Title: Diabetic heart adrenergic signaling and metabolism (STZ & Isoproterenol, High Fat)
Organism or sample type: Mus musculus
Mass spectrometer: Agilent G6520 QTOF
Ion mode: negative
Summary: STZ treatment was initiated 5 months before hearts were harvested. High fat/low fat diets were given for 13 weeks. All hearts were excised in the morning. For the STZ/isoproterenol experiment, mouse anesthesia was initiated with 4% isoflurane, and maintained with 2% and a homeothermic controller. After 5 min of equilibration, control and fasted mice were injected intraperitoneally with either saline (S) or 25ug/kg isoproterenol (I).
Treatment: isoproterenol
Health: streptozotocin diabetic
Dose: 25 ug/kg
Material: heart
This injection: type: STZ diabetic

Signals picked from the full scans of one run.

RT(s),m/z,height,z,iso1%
94,628.503,5.5e3,1,41
95,774.514,2.0e4,1,49
96,766.509,5.0e4,1,49
97,626.503,1.3e4,1,49
113,600.488,9.0e3,1,42
114,554.312,1.8e4,1,29
114,582.342,6.2e3,1,34
115,626.320,3.5e4,1,36
115,628.304,2.8e4,1,37
115,556.299,1.6e4,1,30
115,481.215,1.1e4,1,32
115,603.288,9.4e3,-,-
116,437.233,1.2e4,1,33
116,578.308,1.2e4,1,45
116,530.279,9.6e3,1,36
116,409.217,7.4e3,1,29
116,433.219,5.1e3,-,-
117,604.286,1.6e4,1,33
117,463.283,4.9e3,-,-
118,602.284,2.8e4,-,-
118,995.974,2.5e4,1,24
119,415.280,1.8e4,-,-
119,585.322,5.2e3,1,41
120,59.009,2.0e4,-,-
120,414.275,8.4e3,-,-
120,598.290,7.8e3,1,49
120,439.233,5.4e3,1,30
121,389.243,1.3e4,-,-
121,618.556,6.8e3,1,49
122,309.208,3.5e4,1,24
122,461.270,1.4e4,1,34
123,327.216,2.6e4,1,25
123,283.248,2.1e4,1,20
123,552.289,9.4e3,-,-
124,279.218,1.5e5,1,20
124,413.271,3.2e4,-,-
124,121.032,1.9e4,-,-
125,336.310,2.3e4,1,27
125,445.168,8.4e3,-,-
126,303.217,1.5e4,-,-
127,285.208,1.3e4,1,25
127,331.248,9.2e3,-,-
128,281.234,1.1e5,1,20
128,255.219,8.2e4,1,18
128,329.233,1.7e4,1,28
128,305.233,7.5e3,-,-
128,253.203,5.4e3,1,24
128,227.188,5.3e3,-,-
129,590.527,1.9e4,1,44
129,223.016,1.1e4,1,21
129,650.546,1.0e4,-,-
129,405.137,9.7e3,1,38
129,725.506,9.3e3,1,51
129,641.545,7.0e3,-,-
129,646.586,6.9e3,1,50
129,165.031,6.7e3,1,18
129,239.046,6.6e3,-,-
129,620.572,6.2e3,1,45
129,461.336,6.2e3,1,34
129,297.032,6.1e3,1,30
129,401.304,5.8e3,1,36
130,846.585,1.0e4,-,-
131,766.509,1.8e5,1,47
131,774.514,8.5e4,1,47
131,790.509,2.8e4,1,46
131,792.521,1.3e4,1,43
131,848.569,7.4e3,1,48
131,750.514,5.7e3,1,69
132,626.502,9.6e4,-,-
132,822.547,5.4e4,1,50
132,872.560,1.7e4,1,54
132,391.239,1.5e4,1,26
132,258.061,1.1e4,1,12
132,796.531,9.9e3,1,53
132,393.252,7.8e3,1,24
132,600.488,7.3e3,-,-
132,602.490,5.3e3,-,-
133,677.477,5.2e4,-,-
133,628.495,4.5e4,-,-
133,651.458,9.9e3,-,-
134,703.479,5.4e4,1,48
134,603.460,5.1e3,-,-
135,679.486,4.6e4,1,42
136,682.562,5.7e4,1,50
136,629.460,5.1e4,1,39
137,627.455,8.0e4,-,-
137,119.028,1.5e4,-,-
138,729.493,6.9e3,1,58
138,731.502,5.4e3,1,56
139,709.914,5.6e3,1,19
140,955.937,4.3e5,1,20
140,653.465,2.8e5,1,42
140,656.536,9.8e4,1,46
140,677.513,2.6e4,-,-
140,982.955,1.9e4,-,-
140,659.539,1.6e4,-,-
141,658.544,3.8e4,-,-
141,642.532,1.7e4,1,45
141,670.559,9.8e3,1,50
141,134.885,8.1e3,-,-
141,640.517,6.8e3,-,-
141,116.920,6.1e3,-,-
141,700.572,4.8e3,-,-
142,614.503,2.4e4,1,44
142,441.113,2.4e4,1,34
142,668.547,5.7e3,1,47
143,211.067,5.4e3,-,-
144,604.280,1.1e5,1,30
144,313.083,3.4e4,1,16
144,264.146,1.9e4,1,20
144,514.280,4.9e3,1,33
145,277.107,1.3e4,-,-
145,1169.599,1.0e4,1,68
145,327.217,1.0e4,1,24
146,626.321,4.1e5,1,35
146,552.287,6.4e4,1,33
146,481.216,3.5e4,1,27
146,121.032,2.5e4,-,-
146,598.292,2.2e4,1,38
146,566.305,1.4e4,1,43
146,528.286,1.3e4,1,36
146,1121.628,1.0e4,1,68
146,513.204,1.0e4,-,-
146,457.215,9.0e3,1,25
146,507.229,7.3e3,-,-
146,303.217,6.3e3,1,18
146,1048.533,6.3e3,-,-
147,578.319,1.1e5,1,30
147,504.287,1.9e4,1,28
147,433.216,1.8e4,1,24
147,538.327,1.4e4,1,38
147,976.533,8.8e3,1,58
147,1004.561,7.7e3,1,55
147,506.302,7.4e3,-,-
147,1097.601,7.3e3,1,64
147,152.986,6.8e3,-,-
147,1125.631,6.6e3,1,58
147,1149.665,6.1e3,1,64
147,990.547,5.3e3,1,54
148,554.321,2.9e5,1,29
148,582.353,2.6e5,1,30
148,480.288,4.8e4,-,-
148,435.232,1.8e4,1,31
148,481.285,1.6e4,-,-
148,494.303,1.1e4,1,33
148,568.336,9.6e3,-,-
148,540.314,8.6e3,1,30
149,556.303,9.4e4,1,27
149,584.337,7.9e4,1,29
149,530.279,6.1e4,1,28
149,437.247,4.8e4,1,24
149,409.217,4.5e4,1,22
149,508.318,4.2e4,1,28
149,463.263,1.1e4,-,-
149,932.564,1.0e4,1,49
149,1077.658,7.2e3,1,57
149,904.534,6.1e3,1,46
150,560.308,2.4e4,1,29
150,522.334,1.0e4,1,28
150,1053.626,6.4e3,1,57
150,960.592,5.6e3,1,47
150,459.229,5.3e3,-,-
150,590.286,4.9e3,1,33
154,111.012,2.3e4,1,7
159,498.909,1.4e4,1,10
167,489.256,9.4e3,1,34
168,279.024,1.5e4,1,13
168,302.051,1.3e4,-,-
172,243.049,9.3e3,1,12
172,207.057,5.2e3,-,-
173,582.213,2.4e4,1,31
173,266.075,5.7e3,-,-
174,134.038,2.6e4,-,-
174,327.216,2.3e4,1,25
174,1071.506,7.6e3,1,59
175,524.256,6.7e5,1,30
175,1049.524,2.1e4,1,62
175,546.237,6.4e3,1,33
176,473.261,7.5e3,-,-
176,1025.525,5.7e3,1,68
177,421.208,4.0e5,1,22
177,500.256,8.9e4,1,27
177,326.094,8.1e3,1,20
177,303.217,5.3e3,1,25
178,460.262,1.4e4,1,29
178,121.021,8.4e3,1,10
179,462.278,4.0e4,1,28
181,436.263,5.6e4,1,24
181,368.959,3.3e4,1,7
182,478.272,5.6e4,1,26
182,476.257,4.6e4,1,26
182,464.293,4.2e4,-,-
184,480.288,1.7e5,1,25
184,293.164,2.3e4,1,20
184,283.249,9.0e3,1,19
185,452.258,6.4e4,1,24
185,538.243,9.2e3,1,24
187,309.159,8.6e3,1,18
187,353.187,5.9e3,1,21
188,279.148,5.2e3,1,23
